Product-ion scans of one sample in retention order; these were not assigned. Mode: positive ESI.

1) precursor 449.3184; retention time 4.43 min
TOP (above 70% of base peak): m/z 305.2103
HIGH (30-70%): m/z 145.0997, 189.1628, 281.2261, 306.2160, 317.2447
MID (10-30%): m/z 109.1003, 119.0820, 123.0789, 159.1170, 175.1509, 177.1613, 287.2001, 299.2360

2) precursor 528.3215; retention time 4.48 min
TOP (above 70% of base peak): m/z 339.2661, 492.3101
HIGH (30-70%): m/z 149.1318, 161.1326, 201.1624, 211.1497, 215.1786, 229.1601, 236.0923, 243.2097, 321.2592
MID (10-30%): m/z 133.0993, 154.0495, 493.3098

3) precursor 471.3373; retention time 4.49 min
TOP (above 70% of base peak): m/z 187.1498, 201.1644, 205.1569
HIGH (30-70%): m/z 121.0994, 155.0092, 173.1296, 175.1473, 177.1615, 189.1631, 203.1803
MID (10-30%): m/z 107.0846, 109.1007, 196.0588, 407.3297

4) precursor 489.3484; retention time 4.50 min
TOP (above 70% of base peak): m/z 201.1624, 205.1574
HIGH (30-70%): m/z 147.1139, 187.1474, 196.0587
MID (10-30%): m/z 135.1172, 145.1017, 149.0952, 159.1159, 175.1496, 177.1643, 203.1761, 453.3322, 472.3028

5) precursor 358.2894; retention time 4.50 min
TOP (above 70% of base peak): m/z 356.3518
MID (10-30%): m/z 85.0271, 186.2204, 216.1945, 299.2160
LOW (below 10%): m/z 105.0697, 109.0972, 120.0792, 144.0989, 183.1150, 197.1874, 198.1854, 247.1647, 337.2054

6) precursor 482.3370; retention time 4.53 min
TOP (above 70% of base peak): m/z 149.0946, 189.1255
HIGH (30-70%): m/z 322.2736
MID (10-30%): m/z 150.0945, 165.0903, 190.1292, 195.0034, 285.2426, 323.2735
LOW (below 10%): m/z 109.0998, 161.1327, 184.0761, 229.1566, 286.2456

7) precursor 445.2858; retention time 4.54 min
TOP (above 70% of base peak): m/z 427.2848
HIGH (30-70%): m/z 173.0946, 331.2260, 409.2727
MID (10-30%): m/z 165.1273, 181.1205, 227.1425, 245.1522, 265.1570, 283.1686, 301.1803, 311.1995, 391.2602, 428.2877

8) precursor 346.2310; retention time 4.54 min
TOP (above 70% of base peak): m/z 123.0423
MID (10-30%): m/z 149.0602, 163.0742
LOW (below 10%): m/z 107.0472, 124.0439, 131.0495, 131.0841, 145.0655, 157.0635, 171.1158, 175.0709, 177.0943, 187.0745, 203.1050

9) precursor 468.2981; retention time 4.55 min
TOP (above 70% of base peak): m/z 184.0714
MID (10-30%): m/z 104.1045, 466.3476
LOW (below 10%): m/z 86.0944, 105.1098, 121.1004, 124.9980, 159.1207, 185.0695, 185.0823, 191.1046, 285.2456, 308.2524, 450.3008

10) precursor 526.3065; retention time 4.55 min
TOP (above 70% of base peak): m/z 309.2567
HIGH (30-70%): m/z 145.0996, 355.2614
MID (10-30%): m/z 147.1155, 149.1312, 199.1476, 201.1637, 213.1621, 215.1806, 310.2595, 337.2533
LOW (below 10%): m/z 227.1792, 245.1529, 373.2715

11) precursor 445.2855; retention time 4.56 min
TOP (above 70% of base peak): m/z 427.2836
HIGH (30-70%): m/z 227.1425, 331.2266, 409.2727
MID (10-30%): m/z 121.0634, 165.1262, 173.0950, 181.1209, 183.1157, 245.1532, 265.1579, 283.1685, 301.1801, 428.2880

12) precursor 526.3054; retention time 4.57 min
TOP (above 70% of base peak): m/z 309.2568
HIGH (30-70%): m/z 145.1000, 355.2622
MID (10-30%): m/z 149.1303, 199.1469, 201.1624, 213.1622, 245.1537, 310.2606, 337.2515
LOW (below 10%): m/z 147.1152, 159.1167, 215.1807, 356.2662

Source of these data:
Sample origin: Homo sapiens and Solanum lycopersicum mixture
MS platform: maXis
Preparation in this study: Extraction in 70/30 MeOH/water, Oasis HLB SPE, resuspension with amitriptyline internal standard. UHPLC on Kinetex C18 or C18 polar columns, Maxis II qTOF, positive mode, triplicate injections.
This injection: serum percent: 0; material: mixture of human serum (NIST SRM 1950), human fecal extracts and tomato seedling extract; extract: 70/30 methanol/water, SPE Oasis HLB
Study: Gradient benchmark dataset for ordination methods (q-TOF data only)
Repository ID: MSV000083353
